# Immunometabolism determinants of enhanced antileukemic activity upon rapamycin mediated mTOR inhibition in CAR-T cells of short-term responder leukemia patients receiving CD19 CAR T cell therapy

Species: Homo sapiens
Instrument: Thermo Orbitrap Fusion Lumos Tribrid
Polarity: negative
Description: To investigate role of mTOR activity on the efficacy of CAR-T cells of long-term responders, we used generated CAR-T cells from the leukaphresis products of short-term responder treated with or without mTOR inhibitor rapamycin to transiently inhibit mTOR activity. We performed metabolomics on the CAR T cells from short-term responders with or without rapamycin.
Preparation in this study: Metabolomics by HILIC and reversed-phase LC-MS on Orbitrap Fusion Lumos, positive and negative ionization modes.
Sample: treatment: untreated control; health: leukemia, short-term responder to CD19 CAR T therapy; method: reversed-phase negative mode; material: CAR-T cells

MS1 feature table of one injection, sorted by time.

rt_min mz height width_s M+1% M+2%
15.45 130.9290 1.9e5 6 - -
15.46 165.0409 2.2e5 9 - -
15.46 495.0456 1.9e5 8 - -
15.46 427.0402 1.8e5 8 - -
15.48 277.0097 2.5e5 55 - -
15.49 470.9892 2.6e5 4 - -
15.49 173.0819 2.3e5 39 - -
15.49 877.2155 2.3e5 6 - -
15.49 421.0297 2.2e5 28 - -
15.49 441.0366 2.1e5 45 - -
15.50 583.0395 5.8e5 134 - -
15.50 661.0304 3.8e5 99 - -
15.50 599.0145 3.0e5 31 - -
15.50 609.0173 2.8e5 8 - -
15.50 523.0400 2.6e5 47 - -
15.50 518.9895 2.5e5 24 - -
15.50 341.0224 2.5e5 15 - -
15.50 747.0435 2.3e5 15 - -
15.50 208.9844 2.1e5 3 - -
15.50 729.0525 2.1e5 8 - -
15.50 349.0293 2.0e5 8 - -
15.50 243.1602 2.0e5 2 - -
15.50 117.9190 1.9e5 7 - -
15.50 679.0561 2.1e5 6 - -
15.50 575.0344 2.1e5 4 - -
15.51 467.3741 3.2e5 13 - -
15.51 426.9835 2.3e5 11 - -
15.52 183.9919 4.5e5 130 - -
15.52 571.0407 2.8e5 21 - -
15.52 132.9915 2.7e5 95 - -
15.52 328.9860 2.6e5 32 - -
15.52 134.8653 2.6e5 17 - -
15.52 171.0074 2.5e5 28 - -
15.57 553.0312 1.8e5 7 - -
15.57 369.3010 2.3e5 6 - -
15.59 369.1931 2.9e5 51 - -
15.59 297.0168 2.4e5 9 - -
15.59 224.9985 2.2e5 7 - -
15.59 757.0459 2.2e5 5 - -
15.60 541.0505 2.4e5 17 - -
15.61 538.9959 2.7e5 28 - -
15.61 185.0030 2.3e5 23 - -
15.62 493.0494 3.1e5 87 - -
15.62 591.0090 2.3e5 10 - -
15.62 345.1554 2.1e5 5 - -
15.63 619.0205 4.7e5 106 - -
15.63 131.0350 4.0e5 126 - -
15.63 197.0031 3.3e5 109 - -
15.63 669.0173 3.0e5 21 - -
15.63 528.9928 2.6e5 22 - -
15.63 309.0163 2.3e5 5 - -
15.63 273.0978 2.3e5 5 - -
15.64 569.0235 6.2e5 126 - -
15.64 503.0342 2.2e5 39 - -
15.65 601.0302 5.6e5 112 - -
15.65 665.0418 3.3e5 94 - -
15.65 375.0261 2.8e5 22 - -
15.65 647.0509 2.3e5 8 - -
15.66 507.4780 6.4e5 10 - -
15.66 187.0976 2.2e5 47 - -
15.66 515.0334 2.1e5 23 - -
15.66 635.0154 2.1e5 20 - -
15.67 114.9341 7.2e5 172 - -
15.67 136.8917 4.5e5 6 - -
15.67 143.0714 4.3e5 120 - -
15.67 439.3795 4.2e5 6 - -
15.67 259.1186 3.4e5 151 - -
15.67 273.1342 3.4e5 141 - -
15.67 331.0202 2.9e5 108 - -
15.67 171.0663 2.6e5 98 - -
15.67 575.0532 2.5e5 14 - -
15.67 423.0277 2.5e5 4 - -
15.67 697.0115 2.3e5 6 - -
15.67 591.0482 2.3e5 5 - -
15.67 605.0261 2.1e5 4 - -
15.68 215.0924 4.6e5 92 - -
15.68 118.9269 3.9e5 59 - -
15.68 159.0074 3.8e5 76 - -
15.68 245.1030 3.6e5 100 - -
15.68 317.0231 2.5e5 50 - -
15.68 427.0401 2.3e5 18 - -
15.68 587.0355 2.2e5 3 - -
15.68 319.0388 2.1e5 14 - -
15.69 159.0663 6.3e5 156 - -
15.69 157.0506 4.6e5 81 - -
15.69 132.8678 4.2e5 48 - -
15.69 651.0266 4.0e5 103 - -
15.69 559.0409 4.0e5 85 - -
15.69 627.0291 3.3e5 53 - -
15.69 130.9290 2.6e5 25 - -
15.69 326.1878 2.5e5 34 - -
15.69 201.0769 2.5e5 85 - -
15.69 470.9893 2.3e5 9 - -
15.69 521.0436 2.3e5 16 - -
15.69 285.2070 2.2e5 4 - -
15.70 455.3745 4.8e5 7 - -
15.70 701.0231 3.6e5 57 - -
15.70 591.0277 2.9e5 8 - -
15.70 609.0178 2.9e5 37 - -
15.70 571.0409 2.7e5 12 - -
15.70 117.9190 2.6e5 2 - -
15.70 475.0398 2.4e5 9 - -
15.70 657.0561 2.3e5 6 - -
15.70 455.0343 2.2e5 5 - -
15.70 329.1607 2.0e5 5 - -
15.71 599.0351 2.5e5 27 - -
15.72 484.9865 2.2e5 9 - -
15.73 437.3641 2.6e5 9 - -
15.74 395.0331 2.8e5 73 - -
15.74 309.0162 2.3e5 4 - -
15.74 224.9979 2.2e5 6 - -
15.74 575.0348 2.0e5 8 - -
15.75 299.2593 3.0e5 5 - -
15.75 531.0467 2.1e5 5 - -
15.75 597.0559 2.0e5 8 - -
15.76 239.0597 7.1e5 5 - -
15.76 313.0786 2.7e5 3 - -
15.76 495.0458 2.5e5 5 - -
15.77 605.0263 2.1e5 5 - -
15.77 330.9824 1.8e5 3 - -
15.78 374.0138 1.9e5 3 - -
15.79 327.0067 4.7e5 101 - -
15.79 233.0042 2.8e5 98 - -
15.79 421.0298 2.5e5 36 - -
15.79 165.0409 2.1e5 4 - -
15.80 299.9463 5.3e5 20 - -
15.80 300.9389 4.9e5 20 - -
15.80 509.4574 3.0e5 3 - -
15.80 591.0094 2.4e5 5 - -
15.81 425.3642 5.1e5 5 - -
15.82 245.0034 3.4e5 116 - -
15.82 609.0387 2.6e5 20 - -
15.82 599.0153 2.4e5 6 - -
15.82 603.0090 2.4e5 15 - -
15.82 553.0314 2.2e5 10 - -
15.82 407.0333 2.1e5 3 - -
15.82 378.9834 1.9e5 6 - -
15.82 287.0322 2.1e5 11 - -
15.82 341.0224 2.0e5 5 - -
15.84 775.0386 2.4e5 18 - -
15.84 503.0345 2.3e5 7 - -
15.84 504.9930 2.0e5 6 - -
15.85 587.0144 5.0e5 102 - -
15.85 223.0199 4.3e5 71 - -
15.85 255.0261 3.4e5 73 - -
15.85 693.0361 3.4e5 111 - -
15.85 309.0163 2.3e5 25 - -
15.86 212.9977 2.8e5 101 - -
15.86 406.0205 2.5e5 12 - -
15.86 182.9851 2.4e5 7 - -
15.86 381.0353 2.1e5 8 - -
15.88 253.0103 2.8e5 85 - -
15.88 579.0088 2.8e5 5 - -
15.88 275.0123 2.3e5 15 - -
15.89 188.9980 4.1e5 122 - -
15.89 495.0455 2.0e5 5 - -
15.90 127.0012 3.6e5 78 - -
15.90 285.0165 3.2e5 75 - -
15.90 307.0189 3.0e5 151 - -
15.90 208.9844 2.6e5 8 - -
15.90 326.1878 2.6e5 9 - -
15.90 142.9926 2.4e5 17 - -
15.90 625.0499 2.3e5 14 - -
15.90 441.0367 2.3e5 18 - -
15.90 589.0123 2.2e5 17 - -
15.90 591.0486 2.2e5 8 - -
15.90 525.0558 2.1e5 4 - -
15.91 531.0470 2.1e5 5 - -
15.91 201.0769 2.1e5 7 - -
15.92 455.0342 2.5e5 11 - -
15.92 297.0170 2.0e5 3 - -
15.93 128.9285 2.5e5 39 - -
15.94 579.5359 3.4e5 12 - -
15.94 191.0136 3.2e5 75 - -
15.94 185.0030 2.6e5 14 - -
15.95 142.9290 5.0e5 58 - -
15.95 341.0225 2.2e5 4 - -
15.95 613.0125 2.2e5 14 - -
15.96 565.0486 5.3e5 98 - -
15.96 555.0285 4.4e5 91 - -
15.96 615.0456 3.5e5 107 - -
15.96 451.3797 3.3e5 5 - -
15.96 178.9934 3.0e5 120 - -
15.96 545.0434 2.5e5 16 - -
15.97 113.9262 4.4e5 60 - -
15.97 295.0189 2.2e5 4 - -
15.99 133.9236 5.7e5 77 - -
15.99 117.9190 2.7e5 17 - -
16.00 136.8917 3.7e5 14 - -
16.00 355.1582 3.6e5 4 - -
16.00 506.9896 2.8e5 21 - -
16.01 146.9219 3.3e5 38 - -
16.01 102.9320 2.6e5 41 - -
16.01 427.0402 2.5e5 10 - -
16.01 647.0510 2.0e5 4 - -
16.02 523.0402 2.6e5 14 - -
16.03 173.0031 4.0e5 109 - -
16.03 725.0416 3.0e5 42 - -
16.03 164.9969 2.8e5 37 - -
16.03 495.0458 2.5e5 4 - -
